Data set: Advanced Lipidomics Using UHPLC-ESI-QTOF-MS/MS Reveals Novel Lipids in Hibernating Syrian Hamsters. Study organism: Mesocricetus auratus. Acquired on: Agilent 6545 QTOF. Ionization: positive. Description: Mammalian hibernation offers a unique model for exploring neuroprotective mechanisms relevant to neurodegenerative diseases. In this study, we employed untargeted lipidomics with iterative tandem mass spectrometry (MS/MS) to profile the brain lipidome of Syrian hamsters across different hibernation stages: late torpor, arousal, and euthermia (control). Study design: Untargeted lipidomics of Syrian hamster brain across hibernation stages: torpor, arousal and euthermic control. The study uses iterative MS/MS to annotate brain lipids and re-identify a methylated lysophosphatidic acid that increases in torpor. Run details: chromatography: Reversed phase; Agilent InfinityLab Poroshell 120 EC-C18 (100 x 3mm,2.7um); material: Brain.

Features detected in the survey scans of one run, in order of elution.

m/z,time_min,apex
449.000,17.96,9.9e2
164.129,17.96,8.9e2
572.993,17.96,7.4e2
670.989,17.96,5.5e2
178.134,17.96,5.3e2
639.001,17.96,4.3e2
433.006,17.96,9.6e2
323.007,17.96,8.4e2
654.996,17.96,8.2e2
405.010,17.97,8.6e2
351.003,17.97,7.9e2
556.998,17.97,7.3e2
515.009,17.97,6.9e2
392.992,17.97,6.4e2
228.984,17.98,1.0e3
188.969,17.99,6.6e2
242.977,17.99,5.1e2
352.975,17.99,4.9e2
190.942,18.00,6.5e2
844.608,18.01,8.3e2
846.623,18.01,5.9e2
106.905,18.03,1.1e3
306.853,18.03,6.5e2
104.107,18.03,5.4e2
367.337,18.03,5.3e2
818.592,18.03,1.0e3
215.223,18.03,6.0e2
108.904,18.04,1.3e3
103.956,18.04,5.9e2
165.056,18.04,4.4e2
206.910,18.05,5.7e2
203.223,18.05,6.2e2
248.898,18.06,6.5e2
227.223,18.06,6.4e2
149.931,18.06,4.3e2
157.108,18.10,5.3e2
520.333,18.10,4.2e2
254.139,18.11,6.3e2
182.165,18.11,5.6e2
148.954,18.12,4.5e2
184.074,18.14,9.8e2
276.144,18.21,5.1e2
135.044,18.22,4.9e2
112.095,18.22,4.2e2
287.208,18.23,4.4e2
399.316,18.23,4.9e2
230.957,18.29,5.2e2
100.076,18.30,4.2e2
384.295,18.36,4.7e2
100.112,18.44,5.2e2
520.332,18.44,4.6e2
176.138,18.46,4.5e2
250.144,18.48,6.0e2
135.044,18.50,4.4e2
122.054,18.54,4.4e2
188.968,18.56,4.6e2
176.139,18.56,5.2e2
148.954,18.57,4.8e2
279.093,18.62,4.5e2
300.202,18.66,4.9e2
104.107,18.67,4.6e2
287.207,18.68,5.2e2
252.123,18.76,5.3e2
135.044,18.78,4.6e2
287.207,18.82,4.7e2
230.957,18.82,4.5e2
176.140,18.85,4.5e2
309.226,18.85,5.1e2
149.023,18.86,4.3e2
130.086,18.88,4.6e2
